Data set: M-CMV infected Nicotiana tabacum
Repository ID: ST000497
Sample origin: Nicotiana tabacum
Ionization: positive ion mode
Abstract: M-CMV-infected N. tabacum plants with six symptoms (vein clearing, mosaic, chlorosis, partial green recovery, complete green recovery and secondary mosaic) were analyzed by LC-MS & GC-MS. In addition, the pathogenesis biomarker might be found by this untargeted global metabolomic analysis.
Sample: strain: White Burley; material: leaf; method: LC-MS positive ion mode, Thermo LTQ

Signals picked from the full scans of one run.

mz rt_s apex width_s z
318.2 217 1.0e4 3 -
174.3 217 3.8e4 2 -
260.2 217 3.5e4 2 -
285.2 217 2.0e4 3 -
140.1 217 1.9e4 4 -
261.3 217 1.5e4 2 -
369.4 217 1.1e4 2 -
314.2 217 1.1e4 8 -
357.3 218 2.9e4 2 -
298.0 218 1.9e4 2 -
699.7 218 1.6e4 3 -
222.1 219 4.3e4 2 -
225.1 219 3.2e4 2 -
343.3 219 1.8e4 2 -
244.2 219 1.8e4 4 -
536.2 219 1.4e4 7 -
464.1 219 1.0e4 3 -
364.3 219 1.4e4 7 -
460.5 219 1.0e4 2 -
299.2 220 1.8e4 3 -
300.3 220 1.5e4 5 -
459.6 220 1.2e4 7 -
306.3 220 3.1e4 3 -
327.2 220 3.0e4 3 1
307.3 220 1.1e4 10 -
325.4 220 1.3e4 4 -
411.4 221 2.0e4 2 1
208.1 221 1.9e4 6 -
334.3 221 1.6e4 4 -
354.3 221 1.4e4 4 -
541.4 221 1.2e4 4 -
406.3 221 1.1e4 4 -
823.4 221 1.8e4 2 -
271.3 221 1.6e4 7 -
415.4 221 1.2e4 4 -
485.4 221 1.2e4 3 -
388.2 222 3.3e4 3 -
686.4 222 2.0e4 3 -
378.3 222 1.6e4 3 -
377.3 222 1.0e4 5 -
379.3 222 3.4e4 2 -
145.1 222 2.1e4 22 -
272.1 222 1.9e4 10 -
230.2 222 1.5e4 4 -
687.4 222 1.4e4 2 1
253.2 222 1.1e4 6 -
162.1 223 2.3e4 3 -
454.3 223 1.0e4 6 -
236.2 223 3.9e4 3 -
157.1 223 1.5e4 60 -
659.2 223 1.2e4 2 -
631.5 223 1.6e4 2 -
241.2 223 1.6e4 3 -
350.4 223 1.2e4 2 -
309.2 224 2.0e4 11 -
273.2 224 1.0e4 8 -
521.5 225 4.4e4 2 -
545.4 225 1.1e4 4 -
518.7 225 1.0e4 4 -
393.3 225 4.4e4 2 1
360.2 225 1.6e4 3 -
365.4 225 1.5e4 2 -
262.2 225 1.3e4 3 -
544.4 225 1.2e4 4 -
347.3 226 2.4e4 3 -
370.6 226 1.5e4 4 -
270.2 226 3.6e4 2 -
294.1 226 3.2e4 4 -
401.5 226 2.8e4 2 1
176.1 226 2.3e4 3 -
207.1 226 1.7e4 3 -
348.3 226 1.6e4 3 -
263.2 226 1.4e4 3 -
242.2 226 1.4e4 2 -
463.3 226 1.2e4 12 -
175.1 226 1.2e4 14 -
247.2 226 1.1e4 3 -
861.6 226 1.1e4 2 -
275.1 226 1.1e4 5 -
124.0 227 3.8e4 32 -
839.3 227 3.5e4 1 1
296.1 227 2.1e4 3 -
80.2 227 1.2e4 2 -
384.4 227 1.1e4 10 -
568.5 227 1.0e4 2 -
492.4 227 2.4e4 2 -
493.5 227 1.8e4 2 -
373.3 227 1.2e4 4 -
494.5 227 1.0e4 3 -
236.2 227 4.4e4 3 -
119.0 227 1.2e4 33 -
457.5 227 1.2e4 4 -
104.9 227 1.1e4 4 -
362.3 228 1.2e4 3 -
225.1 228 3.4e4 3 -
619.1 229 1.5e4 2 -
504.2 229 1.0e4 7 -
637.4 229 1.0e4 3 -
423.3 229 2.1e4 2 1
299.1 230 5.7e4 2 -
149.2 230 5.4e4 3 -
172.1 230 4.8e4 2 -
300.1 230 3.4e4 2 -
168.1 230 3.1e4 23 -
283.2 230 1.7e4 5 -
312.3 230 1.2e4 3 -
313.2 230 1.2e4 3 -
534.2 230 1.2e4 3 -
432.2 230 1.0e4 5 -
107.0 230 1.4e4 23 -
246.2 230 1.2e4 8 -
185.1 231 5.4e4 11 -
117.0 231 1.0e4 32 -
86.3 231 1.7e4 12 -
263.2 231 1.3e4 4 -
257.2 231 1.0e4 2 -
125.0 231 9.9e3 32 -
377.2 231 3.5e4 2 -
378.3 231 3.3e4 5 -
361.3 231 2.3e4 3 -
376.2 231 2.3e4 2 -
258.1 231 2.1e4 3 -
383.4 231 1.8e4 2 -
360.3 231 1.8e4 2 -
379.3 231 1.6e4 2 -
345.3 231 1.5e4 2 -
382.4 231 1.5e4 2 -
359.3 231 1.1e4 3 -
538.4 231 1.1e4 3 -
367.3 231 1.0e4 3 -
259.2 232 3.0e4 2 -
378.1 232 2.3e4 4 -
319.2 232 2.2e4 2 -
956.4 232 1.6e4 3 1
387.4 232 1.2e4 4 -
239.3 232 4.4e4 2 -
389.3 232 3.6e4 2 -
390.4 232 2.0e4 3 -
105.2 233 3.2e4 22 -
445.2 233 2.4e4 5 -
446.2 233 1.3e4 4 -
821.3 233 2.5e4 3 1
397.4 233 1.8e4 2 -
321.3 233 1.7e4 3 -
823.2 234 2.0e4 2 1
313.3 234 1.4e4 2 -
473.7 234 2.1e4 5 -
479.4 235 4.7e4 2 1
86.9 235 4.7e4 22 -
474.2 235 2.9e4 3 1
458.2 235 1.9e4 3 -
473.3 235 1.9e4 4 -
476.4 235 4.6e4 2 -
477.4 235 3.8e4 2 -
373.2 235 2.7e4 2 1
250.1 235 2.3e4 2 -
478.5 235 2.1e4 2 -
395.4 235 1.8e4 3 -
456.7 235 1.3e4 2 -
462.4 235 1.0e4 11 -
510.4 235 1.0e4 4 -
233.1 235 4.1e4 2 -
483.0 235 2.8e4 2 1
193.2 235 2.6e4 2 -
467.6 235 2.3e4 4 1
216.1 235 2.0e4 8 -
103.1 235 1.7e4 75 -
524.5 235 1.1e4 2 -
293.3 235 1.1e4 4 -
463.5 235 1.0e4 4 -
338.4 236 1.3e4 3 -
362.2 237 1.8e4 2 -
442.4 237 1.3e4 2 -
414.4 237 1.2e4 2 -
147.1 237 1.8e4 75 -
451.3 237 1.2e4 3 -
355.4 238 3.6e4 2 -
356.3 238 2.8e4 2 -
333.3 238 2.4e4 2 -
357.4 238 1.5e4 3 -
316.3 238 1.5e4 3 -
351.2 238 1.3e4 3 -
433.3 238 1.1e4 2 -
464.3 238 1.0e4 12 -
495.2 238 1.0e4 6 -
548.5 238 1.0e4 4 1
238.2 238 3.1e4 2 -
306.1 238 1.6e4 3 -
354.6 238 1.2e4 5 -
525.6 238 1.0e4 4 -
430.4 238 1.0e4 3 -
489.4 239 1.6e4 3 -
440.8 239 1.0e4 7 -
218.1 239 2.5e4 3 -
318.4 240 5.1e4 2 -
303.3 240 4.6e4 2 -
604.2 240 2.9e4 2 1
603.1 240 2.8e4 1 -
624.2 240 2.7e4 1 -
299.4 240 2.4e4 3 -
